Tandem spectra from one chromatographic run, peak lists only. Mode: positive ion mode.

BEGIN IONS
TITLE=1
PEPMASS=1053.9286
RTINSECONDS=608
1053.931 100
184.073 11
355.068 7
503.106 4
429.092 3
281.053 3
1037.268 2
221.085 1
769.649 1
577.132 1
341.021 1
415.038 1
769.677 1
925.738 1
489.056 1
369.118 1
1002.813 1
710.561 1
END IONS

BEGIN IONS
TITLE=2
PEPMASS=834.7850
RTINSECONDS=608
834.785 100
575.503 31
563.534 28
535.502 19
537.519 19
561.520 16
577.516 3
576.508 2
547.471 2
549.488 2
534.498 1
817.740 1
299.290 1
817.767 1
562.534 1
339.290 1
799.826 1
591.577 1
END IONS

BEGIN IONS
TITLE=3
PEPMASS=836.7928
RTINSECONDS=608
836.790 100
565.542 39
547.472 22
563.526 14
593.572 13
549.488 12
591.555 9
539.525 8
567.558 8
537.510 7
548.476 2
564.536 2
651.533 2
819.769 1
329.329 1
577.514 1
551.504 1
550.493 1
END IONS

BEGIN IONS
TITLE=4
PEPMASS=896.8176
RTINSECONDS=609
577.520 100
623.505 86
879.745 81
625.520 79
575.505 73
549.489 65
597.489 56
313.266 23
651.539 17
339.291 13
285.223 11
287.238 10
599.506 8
201.164 7
861.745 7
267.211 7
311.259 7
523.473 7
END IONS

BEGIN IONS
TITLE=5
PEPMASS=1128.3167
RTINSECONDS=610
1128.318 100
429.089 11
355.071 10
281.051 4
503.105 3
1111.286 3
221.083 3
341.018 3
295.104 2
415.035 1
577.123 1
369.127 1
207.032 1
651.128 1
END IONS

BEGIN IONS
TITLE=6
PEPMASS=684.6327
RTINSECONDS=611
684.640 100
367.336 37
385.347 14
467.412 8
411.392 4
545.508 4
430.093 4
439.380 3
667.646 3
410.393 3
667.467 2
159.116 2
241.187 2
217.196 2
429.075 2
396.407 2
178.170 2
257.222 2
END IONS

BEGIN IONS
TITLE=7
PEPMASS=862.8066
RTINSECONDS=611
862.802 100
591.555 15
573.487 13
565.540 12
845.741 10
563.524 9
575.503 9
589.482 7
593.570 7
827.757 7
589.539 5
551.503 4
724.697 3
567.552 3
59.063 2
577.519 2
539.525 2
617.575 2
END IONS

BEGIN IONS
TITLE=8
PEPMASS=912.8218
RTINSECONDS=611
912.820 100
567.556 21
593.572 12
623.503 9
895.796 6
639.555 6
877.812 3
613.536 3
565.541 2
311.238 2
591.560 1
329.325 1
641.576 1
566.556 1
894.851 1
313.271 1
285.220 1
293.226 1
END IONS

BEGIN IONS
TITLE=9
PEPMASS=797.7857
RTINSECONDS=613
524.475 100
552.507 67
523.472 59
551.504 29
724.697 14
658.651 4
795.227 2
239.236 2
123.117 2
END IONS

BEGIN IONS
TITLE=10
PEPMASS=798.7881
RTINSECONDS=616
525.477 100
524.475 97
553.509 78
552.507 69
523.472 46
551.504 24
725.698 3
239.237 3
796.205 2
240.240 2
211.205 2
212.208 1
END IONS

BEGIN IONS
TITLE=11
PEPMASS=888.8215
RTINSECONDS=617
888.825 100
567.558 48
599.504 15
615.558 14
871.797 10
287.237 6
269.227 4
329.328 3
313.274 3
203.180 3
566.554 3
600.507 2
593.570 1
614.559 1
885.986 1
565.544 1
643.582 1
239.237 1
END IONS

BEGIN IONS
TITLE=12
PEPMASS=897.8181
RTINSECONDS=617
552.508 100
551.505 83
624.509 69
623.505 31
625.521 25
880.750 24
311.238 10
313.273 10
881.760 9
312.242 7
293.227 5
239.238 4
314.278 3
294.231 3
894.906 3
227.180 2
553.508 2
549.489 1
END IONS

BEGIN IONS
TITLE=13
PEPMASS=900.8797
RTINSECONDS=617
627.528 100
626.525 82
883.769 71
552.508 53
553.511 48
551.503 23
625.521 23
314.261 15
313.261 14
579.528 7
578.524 6
601.505 5
315.265 5
865.756 5
596.855 4
629.543 4
628.538 4
897.911 4
END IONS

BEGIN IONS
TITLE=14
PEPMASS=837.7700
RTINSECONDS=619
564.539 100
549.488 90
538.522 89
578.523 79
566.554 69
592.569 47
537.519 46
563.535 38
551.503 11
565.544 9
567.559 7
550.492 6
539.524 6
820.772 5
593.573 5
579.522 4
577.516 3
835.131 3
END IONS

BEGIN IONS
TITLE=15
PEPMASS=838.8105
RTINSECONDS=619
549.487 100
567.556 95
838.806 87
565.541 86
539.526 72
593.573 70
551.504 18
550.492 16
564.537 9
538.522 8
579.526 7
566.553 6
821.784 5
592.567 3
836.124 3
255.291 3
329.327 2
313.275 2
END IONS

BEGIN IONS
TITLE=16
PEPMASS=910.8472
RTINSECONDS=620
910.834 100
637.573 26
875.805 26
577.519 21
611.562 17
651.555 17
565.513 13
893.812 10
537.525 8
828.712 7
563.539 6
551.502 5
625.522 4
623.503 4
313.271 3
339.288 2
387.311 2
549.478 1
END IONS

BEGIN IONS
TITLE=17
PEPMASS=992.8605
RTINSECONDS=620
992.847 100
975.696 11
88.114 5
550.488 3
932.704 2
828.692 2
623.514 2
577.516 2
677.425 1
603.534 1
551.512 1
59.064 1
828.727 1
552.514 1
549.503 1
957.916 1
739.461 1
577.552 1
END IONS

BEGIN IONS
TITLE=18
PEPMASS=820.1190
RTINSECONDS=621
547.477 100
551.487 63
549.498 56
563.532 51
577.513 45
564.536 44
803.720 30
785.740 30
762.586 30
521.463 24
551.520 24
784.812 22
549.518 19
538.513 19
577.565 13
577.546 10
547.521 6
521.438 6
END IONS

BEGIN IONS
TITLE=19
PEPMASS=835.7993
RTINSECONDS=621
835.798 100
536.515 38
577.519 38
562.532 35
563.530 5
537.513 5
549.487 5
564.542 5
578.520 2
561.515 2
818.776 1
590.560 1
551.500 1
265.252 1
651.534 1
224.248 1
535.505 1
563.489 1
END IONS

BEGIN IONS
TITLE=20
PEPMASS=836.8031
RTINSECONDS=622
836.795 100
537.515 52
563.530 52
577.519 50
549.486 10
565.546 7
578.522 4
591.545 4
564.539 2
536.515 2
551.501 2
819.772 2
566.554 2
562.534 1
538.519 1
265.251 1
239.237 1
834.127 1
END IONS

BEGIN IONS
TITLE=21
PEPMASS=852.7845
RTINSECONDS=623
578.525 100
553.539 84
579.549 65
563.502 50
552.533 45
593.572 44
577.513 17
580.529 17
551.496 16
567.558 13
581.528 12
554.511 6
835.783 5
576.506 5
564.512 5
550.493 5
555.514 3
549.486 3
END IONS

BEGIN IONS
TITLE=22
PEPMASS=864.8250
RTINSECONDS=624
864.822 100
575.504 57
593.573 50
565.541 44
567.557 42
591.558 41
577.519 12
576.506 7
564.523 5
847.789 5
566.552 3
592.568 3
590.551 2
329.328 2
263.237 2
578.521 1
605.545 1
313.273 1
END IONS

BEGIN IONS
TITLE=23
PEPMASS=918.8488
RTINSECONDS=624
613.891 100
614.895 84
918.848 19
615.902 14
612.887 14
88.113 5
916.416 2
END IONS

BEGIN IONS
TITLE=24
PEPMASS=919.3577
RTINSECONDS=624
919.355 100
614.895 92
613.891 69
615.903 18
612.888 10
916.418 2
88.113 2
END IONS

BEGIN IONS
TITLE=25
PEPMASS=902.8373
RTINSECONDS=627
629.543 100
885.785 85
603.528 84
628.540 80
602.524 71
552.508 44
553.511 37
605.543 36
604.539 32
578.525 25
579.527 24
601.521 23
627.537 23
551.505 17
577.521 10
867.773 10
315.271 9
316.274 9
END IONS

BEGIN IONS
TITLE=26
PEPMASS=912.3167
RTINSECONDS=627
912.318 100
591.535 42
639.567 41
625.526 38
895.779 30
608.861 29
565.523 28
609.868 24
607.857 22
610.875 19
877.825 18
613.520 16
611.879 13
551.504 12
313.262 8
612.884 8
287.238 6
830.730 4
END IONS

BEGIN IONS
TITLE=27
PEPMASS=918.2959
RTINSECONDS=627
613.892 100
614.898 22
612.887 21
629.542 3
611.887 3
901.832 2
644.594 2
568.561 2
567.556 2
615.900 1
628.539 1
915.421 1
645.594 1
END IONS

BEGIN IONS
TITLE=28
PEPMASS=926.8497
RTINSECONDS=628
627.534 100
653.550 82
909.792 77
577.519 74
603.536 37
580.539 18
315.269 17
581.543 16
579.530 9
891.783 8
339.290 7
625.513 7
551.503 7
313.273 7
297.259 7
652.539 6
624.508 4
578.526 4
END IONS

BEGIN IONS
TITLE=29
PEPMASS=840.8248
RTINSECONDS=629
567.556 100
551.502 74
840.822 46
552.506 19
566.554 16
239.237 4
568.562 4
255.291 3
838.135 2
565.749 2
313.274 1
END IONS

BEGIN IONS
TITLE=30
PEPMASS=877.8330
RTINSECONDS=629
578.524 100
604.539 58
577.519 53
603.536 25
860.779 5
265.252 1
579.528 1
874.997 1
END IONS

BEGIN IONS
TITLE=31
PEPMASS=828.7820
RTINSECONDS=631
828.792 100
554.511 41
553.510 28
555.518 28
552.508 11
551.503 2
755.759 1
573.485 1
240.239 1
826.170 1
END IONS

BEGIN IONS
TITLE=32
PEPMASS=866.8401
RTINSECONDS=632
567.556 100
593.571 98
577.518 96
866.838 81
578.524 23
566.554 12
592.569 10
849.813 7
265.253 4
864.073 3
255.291 3
239.237 3
568.560 2
594.578 2
313.273 2
329.328 1
591.677 1
565.751 1
END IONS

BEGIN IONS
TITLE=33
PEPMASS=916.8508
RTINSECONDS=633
916.853 100
595.587 23
627.536 7
615.555 7
899.819 5
287.236 3
643.575 2
203.180 2
269.227 1
341.303 1
612.893 1
329.328 1
593.573 1
59.063 1
594.582 1
617.557 1
628.531 1
579.523 1
END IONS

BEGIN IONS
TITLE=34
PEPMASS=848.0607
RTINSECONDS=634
577.515 100
575.501 95
549.483 86
761.576 41
760.578 25
549.508 22
591.574 22
551.486 17
812.845 16
578.549 11
184.071 10
663.623 9
566.551 8
565.500 8
550.523 8
548.516 8
547.501 8
603.555 6
END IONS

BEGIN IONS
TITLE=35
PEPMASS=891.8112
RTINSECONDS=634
592.569 100
603.535 63
593.573 22
604.539 5
591.564 5
874.826 4
59.063 3
265.251 2
339.290 1
END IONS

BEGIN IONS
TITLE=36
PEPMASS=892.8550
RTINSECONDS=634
593.572 100
892.853 72
603.534 68
604.541 13
592.570 12
875.831 8
265.252 3
594.580 3
890.005 2
619.589 2
339.292 2
591.558 1
567.556 1
255.290 1
591.682 1
329.328 1
595.586 1
END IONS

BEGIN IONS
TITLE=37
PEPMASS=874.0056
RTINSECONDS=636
616.557 100
615.552 51
575.499 49
601.518 33
603.536 29
577.521 25
551.503 18
552.503 14
552.526 11
600.520 11
856.865 11
615.585 10
574.530 10
329.324 10
591.539 10
856.794 10
576.533 8
602.519 8
END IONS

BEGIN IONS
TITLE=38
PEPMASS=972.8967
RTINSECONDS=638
972.892 100
88.113 33
969.789 1
603.534 1
577.515 1
599.504 1
END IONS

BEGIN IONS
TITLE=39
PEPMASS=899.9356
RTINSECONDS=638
552.572 100
553.575 89
882.822 63
611.535 45
626.578 27
579.535 27
554.580 23
641.568 20
883.823 19
627.528 17
642.576 17
640.566 14
625.512 14
626.519 14
313.258 11
599.503 10
610.528 9
627.594 8
END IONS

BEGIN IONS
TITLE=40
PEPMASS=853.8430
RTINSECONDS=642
580.536 100
552.505 74
579.533 67
551.502 54
581.543 5
553.509 4
780.758 3
239.237 3
851.072 2
578.521 2
554.510 2
240.239 1
578.691 1
714.714 1
267.268 1
END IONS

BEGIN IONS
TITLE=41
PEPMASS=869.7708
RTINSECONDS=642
580.538 100
596.592 92
568.562 65
567.558 63
595.589 58
551.505 16
552.505 12
581.542 7
579.534 4
566.553 3
538.527 2
594.583 2
597.596 2
539.533 2
613.540 1
255.290 1
END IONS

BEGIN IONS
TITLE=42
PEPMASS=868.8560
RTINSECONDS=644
868.854 100
595.587 100
567.556 100
579.534 90
551.504 17
580.539 16
566.554 8
594.585 7
596.594 3
568.560 3
552.504 2
866.083 2
239.238 2
255.290 2
267.268 1
END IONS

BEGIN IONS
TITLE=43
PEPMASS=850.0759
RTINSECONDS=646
577.520 100
551.504 61
550.528 28
576.543 14
549.525 14
575.536 7
578.523 5
832.787 5
590.557 3
604.540 2
833.764 2
564.536 2
239.238 1
563.529 1
END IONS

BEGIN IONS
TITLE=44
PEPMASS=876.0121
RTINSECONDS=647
577.520 100
603.536 51
576.539 11
575.532 3
859.776 3
604.534 2
858.814 2
602.526 2
575.506 1
265.252 1
587.540 1
552.568 1
339.285 1
END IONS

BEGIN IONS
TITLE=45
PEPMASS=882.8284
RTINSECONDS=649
581.536 100
609.565 73
580.528 66
582.542 61
608.559 59
579.529 56
583.550 35
607.556 34
593.562 25
578.518 21
567.555 16
606.550 15
809.791 10
551.510 9
537.523 9
625.524 8
577.512 8
595.583 8
END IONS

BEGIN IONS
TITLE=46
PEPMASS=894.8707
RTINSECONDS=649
894.866 100
595.588 48
593.573 46
605.552 40
621.603 14
577.521 9
606.555 6
567.554 4
594.578 4
592.566 3
578.519 2
620.574 1
877.849 1
579.526 1
607.557 1
566.550 1
265.252 1
596.589 1
END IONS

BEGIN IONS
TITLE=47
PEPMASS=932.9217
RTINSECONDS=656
88.113 100
633.578 26
659.591 24
577.515 19
605.546 7
631.562 6
915.850 4
630.556 3
603.537 3
608.566 2
563.544 2
929.933 2
929.878 2
867.764 2
END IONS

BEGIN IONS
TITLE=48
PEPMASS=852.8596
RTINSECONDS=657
553.576 100
579.589 76
563.540 75
835.833 23
593.573 15
577.518 14
578.524 13
551.504 11
564.544 9
567.558 9
552.508 6
552.570 5
578.589 2
553.502 2
END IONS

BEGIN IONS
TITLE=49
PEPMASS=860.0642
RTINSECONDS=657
603.532 100
577.522 16
575.500 12
578.585 7
577.581 5
589.550 4
240.270 4
857.865 3
587.534 3
589.572 2
843.760 2
537.546 2
563.549 2
785.774 2
537.515 2
578.548 2
843.861 2
563.529 2
END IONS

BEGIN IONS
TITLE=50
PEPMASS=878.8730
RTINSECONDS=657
579.591 100
589.556 36
605.548 18
577.520 16
861.846 15
603.534 12
578.525 9
593.572 8
604.535 5
578.584 5
590.559 4
553.577 2
59.063 1
580.599 1
551.504 1
END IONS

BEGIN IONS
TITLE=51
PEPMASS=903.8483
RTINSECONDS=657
903.840 100
604.537 29
603.533 16
59.063 7
605.550 2
886.798 1
615.572 1
631.565 1
END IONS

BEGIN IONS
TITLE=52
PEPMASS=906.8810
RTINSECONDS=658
633.581 100
605.550 97
607.565 78
606.556 48
577.519 46
551.504 39
579.535 27
889.822 5
634.590 3
661.611 3
903.949 3
608.572 2
523.471 2
265.253 2
88.113 2
239.238 1
578.522 1
END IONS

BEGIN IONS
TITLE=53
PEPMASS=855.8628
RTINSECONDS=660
782.775 100
599.502 29
716.727 28
573.488 15
853.122 15
577.524 13
853.027 11
551.507 9
581.542 7
123.116 6
582.549 6
566.557 5
END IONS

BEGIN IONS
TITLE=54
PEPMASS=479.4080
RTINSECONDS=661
88.113 100
89.116 24
89.073 1
END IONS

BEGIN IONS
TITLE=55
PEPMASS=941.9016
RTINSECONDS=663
924.846 100
564.542 86
642.589 65
563.538 57
641.585 28
682.582 24
592.571 20
591.569 12
668.604 9
681.579 8
656.568 5
590.560 5
655.561 4
684.600 4
654.555 4
343.299 3
856.752 3
667.604 3
END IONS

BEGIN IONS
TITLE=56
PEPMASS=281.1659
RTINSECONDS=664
151.028 100
150.026 63
149.022 47
281.165 19
207.092 16
206.090 7
122.031 3
205.084 3
121.030 3
123.034 3
93.033 2
155.081 1
END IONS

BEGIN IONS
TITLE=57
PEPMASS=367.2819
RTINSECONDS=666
88.113 100
89.116 33
322.312 2
END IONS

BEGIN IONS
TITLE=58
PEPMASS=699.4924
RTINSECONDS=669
699.488 100
601.516 23
579.522 10
579.547 6
601.541 4
369.351 3
617.520 2
370.360 2
429.229 1
120.967 1
663.125 1
447.224 1
END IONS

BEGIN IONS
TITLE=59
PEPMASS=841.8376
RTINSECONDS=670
567.559 100
568.561 96
566.556 33
552.506 30
824.803 16
539.525 12
565.560 11
540.528 8
553.507 8
538.530 6
656.573 6
554.513 5
768.759 3
581.535 3
551.513 3
657.583 3
582.534 3
END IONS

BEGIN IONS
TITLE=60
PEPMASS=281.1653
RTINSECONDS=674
151.028 100
150.026 83
149.023 62
281.167 24
207.091 18
206.089 8
205.087 4
121.028 3
122.031 3
123.035 3
93.034 2
239.144 1
94.038 1
65.041 1
END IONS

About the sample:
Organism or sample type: Mus musculus
Sample: method: QTOF positive mode; material: macrophages; treatment: palmitate + oleate; genotype: wild type
Project: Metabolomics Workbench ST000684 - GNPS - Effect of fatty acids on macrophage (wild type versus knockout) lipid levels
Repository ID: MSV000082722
